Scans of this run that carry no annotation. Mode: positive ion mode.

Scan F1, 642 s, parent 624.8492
90.9758 63
123.0402 21
137.0584 29
158.9646 170
179.1066 21
181.0822 31
200.9521 103
216.9230 309
218.9192 63
226.9522 333
227.9550 23
311.2973 24
352.8986 31
455.9887 23
475.9957 34
477.9865 49
540.0057 112
558.0167 28
622.0289 999
623.0316 166

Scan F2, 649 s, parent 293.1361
90.9767 999
158.9635 285
179.0672 133
195.0989 50
226.9493 67
235.0936 71
237.1101 68
291.1625 55

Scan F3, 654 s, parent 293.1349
90.9766 999
158.9648 466
179.0669 102
205.0821 30
226.9511 101
235.0941 128
235.1293 65
237.1089 170
291.1162 42
291.1604 63
293.1331 74

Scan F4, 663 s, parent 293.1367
90.9767 999
158.9641 356
179.0659 94
195.0975 34
207.0627 29
223.0941 29
226.9540 94
235.0925 81
235.1331 35
237.1125 119
291.1523 34
293.1357 101

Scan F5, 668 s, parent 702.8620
90.9767 63
158.9634 267
226.9517 999
227.9547 47
294.9386 35
362.9244 160
430.9110 46

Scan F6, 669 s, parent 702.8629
90.9766 63
158.9639 224
226.9513 999
227.9547 37
294.9416 30
362.9262 119
363.9289 21
430.9144 43

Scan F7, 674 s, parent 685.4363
685.4359 999

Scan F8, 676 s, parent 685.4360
685.4359 999

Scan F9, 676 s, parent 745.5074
83.0602 772
84.0640 62
90.9756 33
123.0426 86
132.9859 74
137.0568 61
158.9639 209
184.0724 29
195.0976 35
200.9528 999
201.9590 32
202.9586 30
205.0435 52
216.9217 104
221.1141 30
226.9521 505
253.1053 37
268.9340 32
268.9643 40
270.9785 33
284.9106 31
294.9391 45
310.9287 36
313.1401 30
336.9263 515
352.8947 36
362.9276 69
383.1679 30
404.9132 221
410.8540 35
472.9125 82
620.5313 29
685.4397 148
686.4364 52
709.3917 164
743.6261 34

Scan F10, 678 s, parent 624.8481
80.9472 23
90.9773 99
123.0422 21
158.9636 253
161.0158 23
193.0815 25
197.0778 28
200.9515 98
209.0807 20
216.9224 240
218.9197 61
223.0927 22
226.9517 539
237.1078 23
293.1386 20
340.3540 21
393.9713 23
415.9773 23
477.9898 34
540.0066 98
541.0093 23
558.0125 33
622.0292 999
623.0317 145

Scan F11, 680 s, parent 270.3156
186.2214 281
270.3149 999

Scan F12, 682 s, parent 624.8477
90.9764 64
123.0423 49
158.9639 253
181.0824 24
193.0875 21
200.9520 154
216.9222 222
218.9199 86
226.9513 439
237.1095 45
311.3023 23
352.8970 40
362.9240 26
393.9666 24
455.9905 26
477.9902 42
540.0047 150
541.0099 30
558.0131 46
622.0268 999
623.0320 197

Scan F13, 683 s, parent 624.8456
80.9484 26
90.9774 59
123.0399 35
137.0575 25
158.9637 254
200.9508 148
216.9220 242
217.0814 25
218.9177 85
226.9519 407
253.1013 28
294.9442 22
331.9542 25
352.9014 30
413.9726 29
455.9688 28
477.9801 20
540.0092 114
558.0194 32
622.0287 999
623.0306 161

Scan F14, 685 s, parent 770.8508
90.9759 30
158.9637 202
226.9518 999
227.9551 33
294.9398 87
336.9279 24
362.9262 270
363.9289 28
430.9129 134

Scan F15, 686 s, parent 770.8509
90.9770 34
158.9640 154
226.9519 999
227.9563 46
294.9409 60
362.9270 277
363.9304 28
430.9140 151

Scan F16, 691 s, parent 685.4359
90.9767 61
123.0408 31
123.0818 13
158.9640 72
179.0667 25
181.0456 13
195.1043 22
200.9521 37
209.0806 32
210.0786 13
211.0978 14
216.9209 52
218.9226 29
226.9506 159
231.0583 15
237.1124 18
239.1221 20
251.1230 14
253.1373 12
265.1000 13
309.1279 14
343.2256 16
362.9254 21
483.2602 23
615.4974 502
615.5670 16
616.4990 203
617.5020 53
618.5048 12
683.3754 29
683.6364 25
685.4354 999

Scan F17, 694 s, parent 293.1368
90.9767 999
121.0679 36
123.0436 47
158.9634 398
179.0703 137
226.9503 55
235.0956 29
237.1101 93
238.1122 48
291.1209 32
291.1585 49
293.1409 35

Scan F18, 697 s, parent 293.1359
90.9764 999
91.9805 65
137.0576 28
158.9634 439
179.0685 109
218.1918 29
226.9500 91
235.0926 75
235.1324 36
237.1116 82
293.1325 32

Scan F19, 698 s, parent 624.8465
90.9766 102
123.0399 50
137.0570 25
153.0536 33
158.9628 254
162.9988 27
193.0830 32
195.0995 38
200.9523 120
207.0977 23
216.9222 313
218.9199 79
226.9516 551
237.1112 36
250.2530 35
252.2710 63
253.2711 37
264.2678 999
265.2711 161
266.2755 47
282.2789 204
283.2814 48
311.1460 31
336.9260 38
340.3604 29
352.8952 57
362.9270 30
455.9891 29
477.9835 23
540.0099 99
558.0175 25
604.6094 50
605.6183 35
621.4393 23
622.0269 945
623.0323 142

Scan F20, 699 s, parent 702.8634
90.9763 44
158.9642 211
226.9513 999
227.9546 44
294.9386 69
362.9256 160
430.9120 67

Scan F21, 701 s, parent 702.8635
90.9768 54
158.9639 178
226.9516 999
227.9547 28
294.9400 47
362.9263 156
430.9131 60

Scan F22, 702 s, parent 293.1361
90.9764 999
91.9804 27
123.0419 88
158.9634 342
179.0678 107
193.0833 29
221.1143 29
226.9502 112
235.0956 67
235.1288 54
237.1077 58
291.1539 38
293.1384 30

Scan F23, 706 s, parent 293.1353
90.9767 999
123.0405 47
158.9640 379
179.0679 122
205.0778 25
226.9493 123
235.0951 73
235.1348 31
237.1098 106
238.1137 33
293.1349 36

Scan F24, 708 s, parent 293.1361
90.9764 999
158.9632 347
179.0669 140
226.9498 87
235.0952 54
237.1099 122
291.1483 26
291.1877 25
293.1390 58

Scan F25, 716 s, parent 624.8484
80.9483 39
90.9767 60
123.0419 36
158.9646 198
179.0684 21
200.9522 89
216.9238 245
218.9205 70
226.9509 447
227.9563 20
289.9419 31
336.9250 41
351.1776 24
352.8962 52
393.9734 30
455.9897 25
477.9963 28
540.0065 89
558.0169 42
622.0317 999
623.0338 176

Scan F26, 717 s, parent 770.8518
90.9764 40
158.9638 143
226.9515 999
227.9562 34
228.9540 22
294.9390 59
362.9270 192
430.9132 118

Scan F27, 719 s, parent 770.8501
90.9763 50
158.9641 172
184.0757 21
200.9509 22
226.9517 999
227.9545 46
294.9397 57
298.9700 20
362.9262 237
430.9119 149
498.9041 24

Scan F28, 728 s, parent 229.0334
90.9769 27
144.9825 67
146.9805 43
162.9926 999
163.9951 52
164.9907 584
165.9939 22
172.9882 514
173.9909 31
174.9864 286
229.0326 20

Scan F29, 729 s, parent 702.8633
90.9765 72
158.9643 222
226.9516 999
227.9545 43
294.9393 47
362.9259 155
430.9128 71

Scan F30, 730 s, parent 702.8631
90.9769 87
158.9644 200
226.9512 999
227.9547 34
294.9400 41
362.9256 172
430.9154 60

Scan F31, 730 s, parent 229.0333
90.9762 88
118.9676 42
121.9665 26
128.9624 24
144.9823 51
145.9822 23
146.9807 39
148.0860 27
162.9925 999
163.9956 55
164.9909 623
165.9913 20
172.9886 384
173.9890 38
174.9858 199
227.0354 26

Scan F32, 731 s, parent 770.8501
90.9775 64
158.9640 230
164.0110 26
164.9899 43
184.0725 93
195.0001 43
200.9522 100
210.9035 27
226.9517 999
227.9539 39
262.9149 34
278.8935 82
280.8974 179
282.8931 130
284.8882 28
288.9189 49
291.9056 36
304.8871 26
306.8939 34
308.8858 28
341.2988 31
359.8935 31
362.9269 199
416.8742 31
418.8703 28
430.9148 102
482.8633 35
496.8242 28
592.7505 26
626.5240 55
627.5342 72
768.0030 61
768.5640 40

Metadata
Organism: Mus musculus
Mass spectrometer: maXis
Preparation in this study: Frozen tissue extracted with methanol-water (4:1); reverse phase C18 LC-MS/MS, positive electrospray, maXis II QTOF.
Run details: material: liver; extract: methanol-water (4:1); method: C18 reverse phase, ESI positive, maXis II; sex: male; treatment: gavage of labeled Tyr-CA; latitude and longitude as deposited: 32.88 N, 117.23 W; medium: normal chow
Study: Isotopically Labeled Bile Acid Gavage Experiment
